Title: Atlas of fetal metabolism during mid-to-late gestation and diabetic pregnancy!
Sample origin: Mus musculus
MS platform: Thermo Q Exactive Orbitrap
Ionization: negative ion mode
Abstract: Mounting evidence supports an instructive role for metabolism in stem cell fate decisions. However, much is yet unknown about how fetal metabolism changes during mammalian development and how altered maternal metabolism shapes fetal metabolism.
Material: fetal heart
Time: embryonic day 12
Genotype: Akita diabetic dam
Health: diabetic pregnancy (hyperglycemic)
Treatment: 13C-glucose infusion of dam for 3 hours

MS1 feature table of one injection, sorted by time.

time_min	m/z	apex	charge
6.83	172.8287	3.9e4	-
6.83	226.9953	3.8e4	-
6.83	224.0613	3.7e4	-
6.83	314.9045	3.6e4	-
6.83	291.0649	3.2e4	-
6.83	363.0214	3.2e4	-
6.83	232.9238	3.0e4	-
6.83	96.9830	2.8e4	-
6.83	156.0419	2.7e4	-
6.83	194.9048	2.7e4	-
6.83	186.0873	2.4e4	-
6.83	162.0759	2.1e4	-
6.88	220.0573	2.4e5	-
6.88	321.1052	2.4e5	1
6.88	288.1389	2.1e5	-
6.88	572.0781	1.4e5	1
6.88	196.0637	1.3e5	-
6.88	306.0120	1.2e5	-
6.88	152.8822	1.1e5	-
6.88	150.8852	1.0e5	-
6.88	323.1120	9.1e4	-
6.88	399.1304	8.0e4	-
6.88	313.0397	7.6e4	-
6.88	130.9558	7.3e4	-
6.88	376.0536	6.7e4	-
6.88	209.9329	5.9e4	-
6.88	214.0478	5.7e4	-
6.88	285.1287	5.7e4	-
6.88	401.0932	5.1e4	-
6.88	378.0504	5.1e4	-
6.88	332.9150	5.1e4	-
6.88	218.9398	5.0e4	-
6.88	245.0552	4.9e4	-
6.88	168.8349	4.8e4	-
6.88	362.0270	4.7e4	-
6.88	110.8974	4.6e4	-
6.88	220.9368	4.4e4	-
6.88	363.9703	4.3e4	-
6.88	217.0130	4.3e4	-
6.88	108.9005	4.2e4	-
6.88	98.9548	4.1e4	-
6.88	284.0485	3.9e4	-
6.88	360.0292	3.8e4	-
6.88	154.8794	3.6e4	-
6.88	294.0003	3.6e4	-
6.88	217.0824	3.5e4	-
6.88	330.0185	3.4e4	-
6.88	274.1767	2.7e4	-
6.88	216.0867	2.5e4	-
6.88	227.1027	2.4e4	-
6.93	286.0693	2.3e5	1
6.93	253.1026	1.9e5	1
6.93	250.0497	1.8e5	-
6.93	283.1131	1.7e5	1
6.93	326.0639	1.4e5	-
6.93	160.0601	1.4e5	-
6.93	290.0879	1.2e5	-
6.93	96.9790	1.0e5	-
6.93	193.0122	9.6e4	-
6.93	257.0538	9.6e4	-
6.93	292.0891	9.2e4	-
6.93	249.0466	9.0e4	-
6.93	338.0615	8.5e4	-
6.93	289.0792	7.0e4	-
6.93	330.0591	6.9e4	-
6.93	316.0795	6.6e4	-
6.93	285.1198	6.0e4	-
6.93	252.0659	5.6e4	-
6.93	328.0610	5.3e4	-
6.93	162.0669	4.9e4	-
6.93	259.1228	4.8e4	-
6.93	132.0563	4.1e4	-
6.93	196.0386	4.0e4	-
6.93	308.0504	3.8e4	-
6.93	195.0094	3.2e4	-
6.93	247.0819	3.1e4	-
6.93	259.0509	2.8e4	-
6.93	182.9742	2.7e4	-
6.93	74.9604	2.7e4	-
6.93	229.0707	2.5e4	-
6.93	287.1355	2.3e4	-
6.98	181.0277	2.3e5	-
6.98	139.9831	2.2e5	-
6.98	216.0298	1.3e5	-
6.98	265.0017	1.3e5	-
6.98	319.0033	9.3e4	-
6.98	321.0006	9.2e4	-
6.98	189.0869	8.6e4	-
6.98	134.8636	5.0e4	-
6.98	172.0393	4.0e4	-
6.98	216.0499	3.9e4	-
6.98	263.9895	3.3e4	-
6.98	229.9473	2.8e4	-
7.03	239.0764	1.5e5	-
7.03	266.9998	1.3e5	-
7.03	405.1242	1.3e5	-
7.03	385.1152	1.1e5	-
7.03	161.0078	9.6e4	-
7.03	184.0602	9.5e4	-
7.03	369.1200	9.4e4	-
